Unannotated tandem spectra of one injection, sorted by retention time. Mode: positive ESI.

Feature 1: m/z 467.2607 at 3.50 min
153.1172/7|159.0756/10|167.0684/11|239.1201/8|245.1354/7|251.1280/18|267.1556/9|268.1994/7|281.1431/8|285.0790/8|309.1665/7|351.1851/19|355.1990/8|392.2605/7|415.2555/7|449.2439/17|465.2501/66|467.2626/100

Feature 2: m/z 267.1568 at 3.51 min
97.0623/8|105.0303/8|125.0548/12|130.0483/8|160.1230/5|169.0870/9|177.0919/8|198.9593/6|205.1136/6|219.2058/5|225.1090/8|231.1774/7|232.1302/11|244.1651/5|249.1096/11|249.1505/26|251.1263/7|267.1534/100

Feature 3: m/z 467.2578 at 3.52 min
113.0607/13|137.0612/12|139.0528/12|165.0895/12|175.0752/12|193.0875/13|251.1213/46|252.1426/25|257.1285/13|277.1392/13|282.1478/13|295.2286/12|351.1841/12|393.2369/14|447.2387/12|447.2894/12|465.2474/91|467.2623/100

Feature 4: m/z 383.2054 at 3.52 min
123.0424/30|143.0694/27|155.1080/46|156.1040/23|167.1063/19|219.1337/20|244.1374/19|255.1344/21|267.1200/33|267.1460/25|276.1123/19|291.2127/21|301.1375/20|321.1307/23|364.1863/22|366.1348/18|381.1786/48|383.2100/100

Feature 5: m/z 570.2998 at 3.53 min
110.1026/13|133.0832/25|151.0757/14|177.1131/12|178.1184/15|184.0735/100|185.0779/12|193.0950/14|210.1226/13|225.1229/16|225.1373/13|283.1474/11|315.2022/27|434.1182/12|550.2878/11|554.3128/13|567.3127/33|570.3063/61

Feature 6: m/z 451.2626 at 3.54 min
102.0642/7|124.0405/7|149.1372/7|168.1137/8|190.0571/7|195.0833/7|222.1331/7|224.1006/6|242.0936/6|249.1562/12|265.1201/7|331.1995/7|345.1826/7|404.1401/7|431.2119/7|433.2538/10|449.2482/33|451.2630/100

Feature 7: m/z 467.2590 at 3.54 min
137.0612/16|149.0940/13|162.1320/11|176.0884/11|251.1261/34|265.1384/11|267.1557/20|271.1168/11|277.1414/14|291.1392/11|293.2080/11|294.0836/11|335.1879/11|395.1691/14|407.2337/13|413.2566/13|449.2571/20|465.2525/100

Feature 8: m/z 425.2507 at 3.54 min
93.0703/29|100.0500/27|103.0789/34|154.0918/29|177.1363/27|210.0546/38|250.1572/27|251.1196/28|253.1876/35|270.1272/29|303.1772/35|366.1941/44|374.2062/49|407.2426/50|423.2026/60|423.2360/30|423.2867/44|425.2563/100

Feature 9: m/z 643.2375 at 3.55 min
133.0676/36|151.0382/81|165.0946/39|167.0675/78|181.0429/61|184.0761/41|267.1519/45|280.1645/38|311.1121/36|313.0916/71|317.0975/36|331.1488/43|373.1316/37|383.2116/53|417.1513/38|445.1950/39|641.3217/44|643.2416/100

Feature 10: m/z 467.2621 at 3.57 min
111.0811/7|179.0744/8|194.1180/6|211.1466/8|251.0889/8|251.1181/16|261.1583/7|266.1393/8|332.1277/7|337.2028/7|352.2056/10|359.1807/7|391.2426/11|410.2096/11|447.2715/7|450.2501/8|465.2507/42|467.2625/100

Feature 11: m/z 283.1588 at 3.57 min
100.1149/27|111.0793/28|147.0432/24|149.0968/26|155.1041/37|163.0831/30|163.1568/33|171.1326/27|193.0606/26|193.1255/25|196.0987/29|204.1449/23|223.1326/100|249.1895/24|254.1410/24|266.1325/25|281.1829/24|283.1606/34

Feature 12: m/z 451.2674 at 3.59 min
157.0993/3|177.0540/4|177.0954/4|178.0625/3|181.0470/3|193.0783/3|227.0862/4|227.1223/3|232.1866/3|239.0921/4|245.1581/3|251.1306/4|299.0953/3|417.1969/4|433.2163/4|433.2586/8|449.2570/20|451.2664/100

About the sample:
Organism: Homo sapiens
MS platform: maXis
Study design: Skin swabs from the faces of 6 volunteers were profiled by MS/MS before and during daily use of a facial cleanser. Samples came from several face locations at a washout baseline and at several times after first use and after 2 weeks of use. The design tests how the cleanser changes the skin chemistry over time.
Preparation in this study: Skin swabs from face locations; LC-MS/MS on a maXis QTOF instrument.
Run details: material: facial skin swab; treatment: Colgate facial cleanser; time: day 1, 4 hours after first use
Data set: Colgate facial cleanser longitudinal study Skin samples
